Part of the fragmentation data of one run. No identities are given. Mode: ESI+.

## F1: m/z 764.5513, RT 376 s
- 184.0726: 24
- 579.5335: 26
- 623.5023: 100
- 705.5875: 33
- 762.0943: 1

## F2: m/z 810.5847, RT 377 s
- 124.9987: 1
- 184.0726: 25
- 185.0751: 4
- 186.0764: 2
- 806.5659: 18
- 807.9893: 1
- 810.5869: 100

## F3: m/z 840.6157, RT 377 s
- 184.0723: 22
- 185.0755: 2
- 782.5676: 100
- 806.5627: 2
- 809.5833: 2
- 810.5875: 91
- 840.6180: 18

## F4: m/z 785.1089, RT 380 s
- 124.9989: 3
- 184.0727: 100
- 185.0755: 23
- 186.0768: 11
- 782.0625: 1
- 782.5660: 7
- 783.0590: 1

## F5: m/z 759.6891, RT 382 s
- 86.0969: 3
- 124.9990: 8
- 184.0717: 100
- 184.8495: 3
- 184.8623: 4
- 184.9581: 7
- 185.0738: 33
- 185.7818: 2
- 185.9695: 1
- 186.8390: 3
- 187.0550: 2
- 496.3361: 3
- 497.3395: 4
- 503.3284: 2
- 576.5017: 2
- 757.1370: 19

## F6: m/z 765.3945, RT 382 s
- 124.9987: 4
- 184.0722: 100
- 185.0749: 20
- 496.3371: 2
- 497.3416: 2
- 576.5014: 2
- 579.5325: 5
- 580.5338: 14
- 623.4993: 3
- 624.5025: 36
- 759.5665: 63

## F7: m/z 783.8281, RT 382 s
- 86.0972: 2
- 124.9991: 5
- 184.0722: 100
- 184.9598: 3
- 185.0750: 32
- 496.3365: 1
- 497.3405: 2
- 624.5051: 2
- 765.5389: 3
- 781.0605: 12

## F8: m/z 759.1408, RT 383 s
- 60.0826: 1
- 86.0972: 5
- 124.9994: 12
- 166.0619: 1
- 184.0723: 100
- 184.8494: 3
- 184.8636: 3
- 184.9597: 6
- 185.0745: 22
- 186.0015: 1
- 496.3369: 3
- 497.3416: 2
- 502.3251: 1
- 756.1394: 5
- 756.5521: 2
- 757.1392: 9

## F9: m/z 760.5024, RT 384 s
- 86.0971: 2
- 124.9993: 4
- 184.0724: 100
- 184.9598: 1
- 185.0752: 39
- 186.0770: 18
- 497.3403: 1
- 758.1387: 8
- 758.5653: 2

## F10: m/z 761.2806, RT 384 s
- 124.9985: 2
- 184.0730: 100
- 185.0757: 33
- 186.0771: 18
- 187.0800: 2
- 759.1411: 3

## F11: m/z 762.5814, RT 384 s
- 184.0724: 19
- 185.0753: 8
- 186.0768: 8
- 187.0796: 2
- 762.5800: 100

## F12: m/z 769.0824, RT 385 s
- 184.0720: 14
- 185.0751: 5
- 186.0761: 4
- 187.0794: 1
- 579.5321: 11
- 580.5341: 12
- 758.5682: 7
- 759.5696: 3
- 760.5720: 5
- 761.5754: 26
- 762.5792: 100

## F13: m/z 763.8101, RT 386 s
- 184.0719: 18
- 185.0760: 7
- 186.0768: 9
- 187.0794: 3
- 188.0813: 1
- 359.2566: 14
- 361.2730: 8
- 388.2590: 5
- 390.2751: 9
- 482.2614: 1
- 579.5334: 3
- 607.5069: 10
- 623.5006: 8
- 748.5264: 100
- 758.5656: 1

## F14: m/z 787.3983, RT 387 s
- 184.0721: 75
- 185.0751: 28
- 186.0770: 19
- 187.0799: 3
- 359.2572: 2
- 361.2705: 2
- 390.2750: 2
- 579.5322: 3
- 607.5082: 3
- 623.5016: 9
- 748.5264: 38
- 758.5697: 4
- 763.5828: 100
- 764.5314: 9
- 782.5699: 3
- 785.0715: 3

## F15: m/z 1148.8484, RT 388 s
- 184.0717: 14
- 185.0757: 2
- 186.0769: 2
- 721.4793: 2
- 748.5293: 2
- 758.5663: 43
- 759.5691: 8
- 760.5723: 1
- 763.5837: 7
- 780.5490: 19
- 781.5519: 11
- 782.5656: 15
- 786.5881: 5
- 787.5928: 100

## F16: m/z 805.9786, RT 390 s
- 124.9994: 2
- 184.0725: 100
- 496.3406: 1
- 622.4857: 2
- 623.4969: 2
- 746.4766: 2
- 747.4896: 2
- 758.5662: 73
- 784.5814: 4
- 785.5850: 4
- 786.5897: 1

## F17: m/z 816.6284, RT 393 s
- 184.0724: 33
- 605.5518: 1
- 649.5195: 6
- 675.5357: 1
- 758.5677: 86
- 782.5684: 2
- 790.5733: 100
- 808.5821: 4

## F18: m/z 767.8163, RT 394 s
- 184.0722: 50
- 185.0750: 5
- 339.2874: 3
- 340.2916: 3
- 625.5161: 5
- 626.5193: 82
- 758.5656: 90
- 759.5689: 100
- 760.5715: 17
- 765.1071: 1

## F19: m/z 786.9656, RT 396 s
- 124.9990: 2
- 184.0725: 100
- 185.0753: 25
- 186.0767: 10
- 731.6037: 9
- 784.0673: 4

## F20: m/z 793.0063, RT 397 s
- 124.9991: 1
- 184.0725: 60
- 185.0759: 4
- 186.0771: 2
- 651.5292: 1
- 758.5656: 3
- 759.5696: 4
- 760.5691: 1
- 782.5643: 2
- 783.5686: 3
- 784.5829: 100
- 785.5842: 6
- 786.5881: 3
- 787.5920: 90

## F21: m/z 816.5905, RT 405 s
- 184.0718: 29
- 185.0747: 2
- 385.2716: 5
- 390.2734: 2
- 550.3275: 1
- 633.5195: 2
- 756.5430: 1
- 757.5069: 1
- 758.5649: 26
- 773.5818: 1
- 774.5212: 3
- 774.5849: 62
- 808.5801: 1
- 816.5865: 100

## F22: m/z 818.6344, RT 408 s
- 184.0730: 100
- 760.5834: 37
- 810.5987: 81
- 815.9782: 3

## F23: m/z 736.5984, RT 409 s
- 184.0726: 100
- 185.0752: 15
- 186.0764: 6
- 734.2112: 2
- 734.5657: 89

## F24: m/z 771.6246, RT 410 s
- 184.0723: 67
- 185.0749: 8
- 186.0763: 5
- 599.4976: 2
- 723.4882: 3
- 739.6079: 2
- 757.6179: 100
- 760.5797: 24
- 761.5871: 5

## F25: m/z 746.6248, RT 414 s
- 184.0726: 61
- 185.0752: 6
- 186.0768: 2
- 603.5308: 3
- 605.5381: 1
- 744.5863: 100

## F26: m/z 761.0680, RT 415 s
- 86.0972: 4
- 124.9992: 10
- 184.0721: 100
- 184.8490: 2
- 184.8639: 1
- 184.9594: 5
- 185.0743: 15
- 496.3365: 3
- 504.3410: 1
- 577.5153: 1
- 744.5845: 2
- 746.5862: 4
- 758.1445: 6
- 759.1457: 4

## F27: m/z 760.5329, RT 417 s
- 86.0973: 4
- 124.9997: 8
- 184.0725: 100
- 184.8504: 3
- 184.8622: 5
- 184.9588: 9
- 185.0652: 8
- 185.1666: 6
- 478.3269: 2
- 496.3378: 7
- 504.3429: 3
- 577.5161: 4
- 585.5209: 1
- 726.5378: 3
- 758.1492: 24

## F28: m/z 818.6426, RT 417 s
- 124.9994: 3
- 184.0726: 100
- 496.3367: 2
- 504.3414: 1
- 577.5175: 1
- 677.5458: 1
- 760.5828: 86
- 810.5994: 10

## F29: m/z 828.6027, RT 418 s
- 184.0721: 37
- 677.5423: 1
- 760.5826: 50
- 770.6005: 2
- 810.5967: 10
- 818.6039: 100
- 828.6088: 78

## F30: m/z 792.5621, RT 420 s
- 124.9988: 3
- 184.0720: 100
- 524.3690: 2
- 651.5309: 95
- 786.5948: 68
- 790.0353: 2

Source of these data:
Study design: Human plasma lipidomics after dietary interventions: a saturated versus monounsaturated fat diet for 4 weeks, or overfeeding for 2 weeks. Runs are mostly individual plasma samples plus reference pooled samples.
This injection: run type: pooled QC
Study: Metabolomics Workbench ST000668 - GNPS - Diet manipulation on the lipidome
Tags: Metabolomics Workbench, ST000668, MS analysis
